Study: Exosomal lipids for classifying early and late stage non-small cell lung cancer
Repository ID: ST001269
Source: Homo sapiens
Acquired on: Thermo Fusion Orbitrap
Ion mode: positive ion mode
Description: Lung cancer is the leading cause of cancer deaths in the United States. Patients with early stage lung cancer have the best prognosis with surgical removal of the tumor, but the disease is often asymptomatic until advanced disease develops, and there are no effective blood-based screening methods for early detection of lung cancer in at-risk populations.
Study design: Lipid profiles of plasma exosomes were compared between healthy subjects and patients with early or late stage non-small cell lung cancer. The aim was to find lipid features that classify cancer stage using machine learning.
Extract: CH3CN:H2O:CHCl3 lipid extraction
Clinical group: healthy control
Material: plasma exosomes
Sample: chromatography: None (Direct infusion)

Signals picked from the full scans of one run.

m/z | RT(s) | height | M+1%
568.406 | 160 | 6.4e4 | -
367.196 | 160 | 6.4e4 | -
281.175 | 160 | 6.4e4 | -
197.117 | 160 | 6.4e4 | -
309.242 | 160 | 6.4e4 | -
279.195 | 160 | 6.1e4 | -
255.123 | 160 | 5.9e4 | -
578.338 | 160 | 5.8e4 | -
626.484 | 160 | 5.8e4 | -
203.143 | 160 | 5.8e4 | -
694.832 | 160 | 5.7e4 | -
670.510 | 160 | 5.7e4 | -
652.500 | 160 | 5.6e4 | -
446.260 | 160 | 5.6e4 | -
828.809 | 160 | 5.5e4 | -
199.133 | 160 | 5.5e4 | -
227.128 | 160 | 5.4e4 | -
211.096 | 160 | 5.3e4 | -
359.256 | 160 | 5.2e4 | -
374.238 | 160 | 5.2e4 | -
534.312 | 160 | 5.1e4 | -
256.263 | 160 | 4.9e4 | -
682.806 | 160 | 4.8e4 | -
530.354 | 160 | 4.8e4 | -
223.169 | 160 | 4.5e4 | -
207.102 | 160 | 4.5e4 | -
422.882 | 160 | 4.1e4 | -
602.338 | 160 | 4.1e4 | -
504.846 | 160 | 4.0e4 | -
420.885 | 165 | 1.4e5 | -
173.449 | 165 | 9.6e4 | -
325.201 | 165 | 5.7e4 | -
546.831 | 165 | 5.2e4 | -
708.809 | 165 | 4.4e4 | -
368.425 | 205 | 8.2e5 | 25
647.459 | 205 | 7.8e5 | 42
300.202 | 205 | 4.3e5 | -
340.394 | 205 | 1.0e5 | -
400.379 | 205 | 1.0e5 | -
638.608 | 205 | 7.5e4 | -
372.347 | 205 | 6.8e4 | -
666.639 | 205 | 6.2e4 | -
522.597 | 205 | 4.2e4 | -
458.322 | 205 | 2.8e4 | -
202.078 | 210 | 2.4e6 | -
687.548 | 210 | 6.5e5 | 49
701.410 | 210 | 5.2e5 | 44
685.415 | 210 | 4.2e5 | 43
376.298 | 210 | 3.3e5 | -
696.607 | 210 | 1.7e5 | 50
822.482 | 210 | 1.6e5 | 52
353.209 | 210 | 1.2e5 | -
424.282 | 210 | 1.2e5 | -
569.433 | 210 | 9.9e4 | -
711.548 | 210 | 9.3e4 | 52
876.801 | 210 | 9.1e4 | -
812.616 | 210 | 8.2e4 | -
689.563 | 210 | 7.4e4 | 50
850.728 | 210 | 7.1e4 | 59
895.715 | 210 | 6.9e4 | 59
1215.747 | 210 | 4.8e4 | 88
919.715 | 210 | 3.8e4 | -
663.548 | 210 | 3.7e4 | -
429.240 | 210 | 3.6e4 | -
1196.825 | 210 | 3.6e4 | -
894.703 | 210 | 3.6e4 | -
242.284 | 210 | 3.5e4 | -
485.303 | 210 | 3.5e4 | -
785.653 | 210 | 3.1e4 | -
427.378 | 210 | 2.7e4 | -
573.160 | 216 | 3.8e4 | -
504.846 | 216 | 3.4e4 | -
630.804 | 216 | 3.4e4 | -
446.888 | 221 | 1.5e5 | -
514.875 | 221 | 1.4e5 | -
242.925 | 221 | 1.4e5 | -
582.863 | 221 | 1.3e5 | -
650.850 | 221 | 1.2e5 | -
378.900 | 221 | 1.0e5 | -
718.837 | 221 | 7.8e4 | -
676.863 | 221 | 4.8e4 | -
310.913 | 221 | 4.4e4 | -
640.821 | 221 | 4.4e4 | -
703.867 | 221 | 4.2e4 | -
203.143 | 221 | 3.1e4 | -
599.444 | 232 | 5.9e4 | -
893.700 | 232 | 4.6e4 | -
572.834 | 232 | 3.6e4 | -
594.601 | 232 | 2.8e4 | -
668.625 | 237 | 1.7e5 | -
377.301 | 237 | 7.6e4 | -
594.161 | 237 | 5.6e4 | -
217.107 | 237 | 4.5e4 | -
284.331 | 237 | 4.3e4 | -
689.546 | 237 | 4.3e4 | -
903.821 | 237 | 4.0e4 | -
551.381 | 237 | 3.7e4 | -
228.232 | 237 | 3.5e4 | -
831.805 | 237 | 3.5e4 | -
223.064 | 237 | 3.5e4 | -
550.217 | 237 | 3.4e4 | -
196.126 | 237 | 3.3e4 | -
352.321 | 237 | 3.2e4 | -
832.241 | 237 | 2.8e4 | -
678.902 | 243 | 5.0e4 | -
388.128 | 243 | 4.6e4 | -
217.105 | 243 | 3.6e4 | -
240.152 | 243 | 3.5e4 | -
212.149 | 243 | 3.4e4 | -
770.606 | 243 | 3.2e4 | -
897.774 | 243 | 3.0e4 | -
200.165 | 243 | 2.9e4 | -
681.420 | 248 | 1.0e5 | 43
542.927 | 248 | 7.0e4 | -
1213.800 | 248 | 6.4e4 | -
441.298 | 248 | 4.0e4 | -
504.320 | 248 | 2.6e4 | -
167.070 | 253 | 1.0e5 | -
610.915 | 253 | 7.1e4 | -
784.576 | 253 | 4.8e4 | -
299.314 | 253 | 4.2e4 | -
651.866 | 253 | 3.4e4 | -
1196.824 | 253 | 3.3e4 | -
587.549 | 253 | 3.3e4 | -
742.575 | 253 | 3.2e4 | -
282.191 | 253 | 3.1e4 | -
664.603 | 253 | 3.0e4 | -
605.585 | 253 | 2.8e4 | -
474.940 | 259 | 8.4e4 | -
537.169 | 259 | 4.8e4 | -
601.192 | 259 | 4.3e4 | -
465.143 | 259 | 4.3e4 | -
731.606 | 259 | 3.7e4 | -
553.459 | 259 | 3.6e4 | -
310.201 | 259 | 3.2e4 | -
835.757 | 259 | 2.7e4 | -
270.978 | 264 | 1.0e5 | -
371.327 | 264 | 3.4e4 | -
429.252 | 264 | 3.1e4 | -
848.539 | 270 | 2.8e4 | -
413.266 | 280 | 3.7e4 | -
301.211 | 280 | 3.6e4 | -
310.238 | 280 | 3.6e4 | -
356.069 | 280 | 3.5e4 | -
503.377 | 280 | 3.4e4 | -
372.105 | 280 | 3.3e4 | -
629.862 | 280 | 3.0e4 | -
903.821 | 286 | 3.7e4 | -
404.915 | 286 | 2.9e4 | -
876.801 | 296 | 8.6e4 | -
217.106 | 296 | 3.8e4 | -
205.159 | 296 | 3.5e4 | -
835.604 | 296 | 3.3e4 | -
906.826 | 302 | 4.1e4 | -
694.832 | 302 | 4.0e4 | -
828.810 | 307 | 4.6e4 | -
214.253 | 307 | 3.6e4 | -
630.804 | 307 | 3.5e4 | -
1214.005 | 307 | 3.0e4 | -
776.807 | 313 | 4.0e4 | -
329.243 | 313 | 3.8e4 | -
505.174 | 313 | 3.4e4 | -
876.801 | 323 | 1.1e5 | -
1213.934 | 323 | 6.0e4 | -
446.123 | 323 | 4.9e4 | -
610.489 | 323 | 4.6e4 | -
287.222 | 323 | 3.8e4 | -
257.247 | 323 | 3.6e4 | -
494.405 | 323 | 3.6e4 | -
360.238 | 323 | 3.4e4 | -
796.622 | 323 | 3.3e4 | -
300.202 | 329 | 5.0e5 | -
367.196 | 329 | 5.1e4 | -
759.588 | 329 | 4.9e4 | -
903.820 | 329 | 4.8e4 | -
683.491 | 329 | 4.8e4 | -
787.669 | 329 | 4.5e4 | -
240.232 | 329 | 3.6e4 | -
692.480 | 329 | 3.5e4 | -
333.204 | 329 | 2.9e4 | -
566.463 | 329 | 2.8e4 | -
312.290 | 329 | 2.7e4 | -
232.908 | 329 | 2.6e4 | -
668.870 | 334 | 4.4e4 | -
777.123 | 334 | 4.3e4 | -
612.181 | 334 | 3.7e4 | -
431.917 | 340 | 5.5e4 | -
596.899 | 340 | 4.4e4 | -
583.879 | 340 | 4.3e4 | -
217.107 | 340 | 3.8e4 | -
515.891 | 340 | 3.6e4 | -
204.093 | 340 | 3.5e4 | -
300.895 | 345 | 4.6e4 | -
397.230 | 345 | 3.2e4 | -
223.064 | 361 | 3.0e4 | -
404.915 | 367 | 2.6e4 | -
1214.083 | 372 | 5.3e4 | -
399.246 | 372 | 4.0e4 | -
284.295 | 372 | 3.2e4 | -
392.288 | 372 | 3.0e4 | -
694.496 | 383 | 6.9e4 | -
551.632 | 383 | 5.2e4 | -
540.330 | 383 | 4.8e4 | -
433.331 | 383 | 4.7e4 | -
411.222 | 383 | 4.6e4 | -
512.504 | 383 | 4.4e4 | -
605.585 | 383 | 4.4e4 | -
624.236 | 383 | 4.2e4 | -
664.603 | 383 | 4.0e4 | -
1196.825 | 383 | 3.7e4 | -
242.284 | 383 | 3.3e4 | -
622.364 | 383 | 3.3e4 | -
197.117 | 383 | 3.2e4 | -
530.354 | 383 | 3.2e4 | -
786.601 | 388 | 1.1e6 | -
300.202 | 388 | 6.0e5 | -
784.585 | 388 | 5.2e5 | -
761.588 | 388 | 2.2e5 | -
876.801 | 388 | 1.3e5 | -
812.616 | 388 | 9.6e4 | -
585.428 | 388 | 6.0e4 | -
906.710 | 388 | 5.8e4 | -
736.433 | 388 | 5.0e4 | -
578.338 | 388 | 4.8e4 | -
832.563 | 388 | 4.7e4 | -
494.405 | 388 | 4.7e4 | -
685.415 | 388 | 4.4e4 | -
744.590 | 388 | 4.2e4 | -
772.585 | 388 | 4.0e4 | -
505.425 | 388 | 3.9e4 | -
299.314 | 388 | 3.9e4 | -
360.238 | 388 | 3.6e4 | -
574.380 | 388 | 3.4e4 | -
342.212 | 388 | 3.4e4 | -
465.143 | 388 | 3.4e4 | -
214.253 | 388 | 3.4e4 | -
257.138 | 388 | 3.3e4 | -
824.770 | 388 | 3.2e4 | -
611.501 | 388 | 3.2e4 | -
204.084 | 393 | 4.2e4 | -
564.429 | 393 | 3.8e4 | -
709.136 | 399 | 5.1e4 | -
562.816 | 399 | 3.9e4 | -
406.953 | 399 | 3.7e4 | -
217.107 | 404 | 4.3e4 | -
460.924 | 404 | 3.9e4 | -
630.804 | 404 | 3.8e4 | -
515.891 | 404 | 3.4e4 | -
514.875 | 404 | 3.2e4 | -
764.834 | 404 | 3.0e4 | -
356.909 | 404 | 2.8e4 | -
876.801 | 410 | 9.0e4 | -
365.105 | 410 | 7.0e4 | -
446.888 | 410 | 4.3e4 | -
664.887 | 410 | 3.0e4 | -
744.852 | 410 | 3.0e4 | -
310.201 | 410 | 3.0e4 | -
614.819 | 410 | 2.8e4 | -
300.202 | 415 | 4.2e5 | -
1213.721 | 415 | 4.1e4 | -
804.551 | 420 | 3.7e4 | -
742.575 | 420 | 2.9e4 | -
770.606 | 420 | 2.8e4 | -
1196.825 | 431 | 3.6e4 | -
683.490 | 431 | 3.5e4 | -
732.554 | 431 | 3.2e4 | -
300.202 | 442 | 5.5e5 | -
666.391 | 442 | 3.9e4 | -
692.480 | 442 | 3.6e4 | -
612.181 | 442 | 3.0e4 | -
622.365 | 447 | 4.3e4 | -
355.220 | 453 | 3.9e4 | -
876.801 | 458 | 1.1e5 | -
812.616 | 458 | 9.2e4 | -
474.402 | 458 | 4.5e4 | -
257.138 | 458 | 3.3e4 | -
392.288 | 458 | 3.3e4 | -
290.296 | 458 | 3.2e4 | -
281.211 | 458 | 2.9e4 | -
494.829 | 464 | 3.3e4 | -
173.449 | 469 | 1.3e5 | -
906.826 | 469 | 4.6e4 | -
777.123 | 469 | 4.3e4 | -
404.915 | 469 | 4.0e4 | -
329.243 | 469 | 4.0e4 | -
310.201 | 469 | 3.4e4 | -
744.852 | 469 | 3.1e4 | -
250.178 | 469 | 3.0e4 | -
697.849 | 469 | 2.9e4 | -
397.230 | 490 | 3.0e4 | -
566.463 | 496 | 3.9e4 | -
313.201 | 496 | 3.6e4 | -
193.159 | 496 | 3.5e4 | -
876.801 | 501 | 1.1e5 | -
740.552 | 501 | 4.0e4 | -
377.233 | 507 | 4.8e4 | -
670.641 | 507 | 3.9e4 | -
831.805 | 507 | 3.6e4 | -
207.159 | 507 | 3.3e4 | -
742.575 | 507 | 3.3e4 | -
522.436 | 507 | 3.2e4 | -
301.211 | 512 | 3.9e4 | -
835.604 | 512 | 3.0e4 | -
670.510 | 517 | 4.7e4 | -
337.308 | 517 | 3.8e4 | -
287.222 | 517 | 3.6e4 | -
786.601 | 523 | 9.7e5 | -
300.202 | 523 | 6.1e5 | -
876.801 | 523 | 1.2e5 | -
812.616 | 523 | 1.1e5 | -
342.212 | 523 | 5.1e4 | -
553.390 | 523 | 4.6e4 | -
564.429 | 523 | 4.4e4 | -
540.535 | 523 | 4.2e4 | -
211.096 | 523 | 3.8e4 | -
290.296 | 523 | 3.7e4 | -
664.603 | 523 | 3.7e4 | -
568.406 | 523 | 3.7e4 | -
760.219 | 523 | 3.6e4 | -
368.425 | 523 | 3.6e4 | -
612.181 | 523 | 3.4e4 | -
534.312 | 523 | 3.3e4 | -
683.491 | 534 | 4.0e4 | -
881.757 | 534 | 3.4e4 | -
197.117 | 539 | 4.9e4 | -
600.882 | 539 | 4.8e4 | -
551.444 | 539 | 4.2e4 | -
714.536 | 539 | 3.2e4 | -
392.288 | 539 | 3.1e4 | -
300.895 | 550 | 5.8e4 | -
204.084 | 550 | 3.8e4 | -
693.410 | 555 | 3.2e4 | -
309.279 | 555 | 3.2e4 | -
653.503 | 555 | 3.2e4 | -
372.105 | 560 | 2.9e4 | -
393.298 | 566 | 2.9e4 | -
719.854 | 566 | 2.8e4 | -
422.882 | 571 | 4.6e4 | -
494.829 | 571 | 3.2e4 | -
505.174 | 571 | 3.1e4 | -
682.806 | 571 | 2.7e4 | -
848.539 | 571 | 2.7e4 | -
596.899 | 577 | 5.9e4 | -
669.180 | 577 | 5.1e4 | -
447.904 | 577 | 4.7e4 | -
356.909 | 577 | 3.7e4 | -
764.834 | 577 | 3.5e4 | -
601.192 | 577 | 3.4e4 | -
762.819 | 577 | 3.1e4 | -
177.091 | 577 | 3.1e4 | -
629.862 | 577 | 3.0e4 | -
744.852 | 577 | 2.8e4 | -
223.064 | 582 | 2.7e4 | -
583.879 | 587 | 5.0e4 | -
546.831 | 587 | 2.6e4 | -
614.819 | 593 | 2.8e4 | -
448.350 | 604 | 2.9e4 | -
315.309 | 614 | 3.7e4 | -
300.202 | 620 | 5.7e5 | -
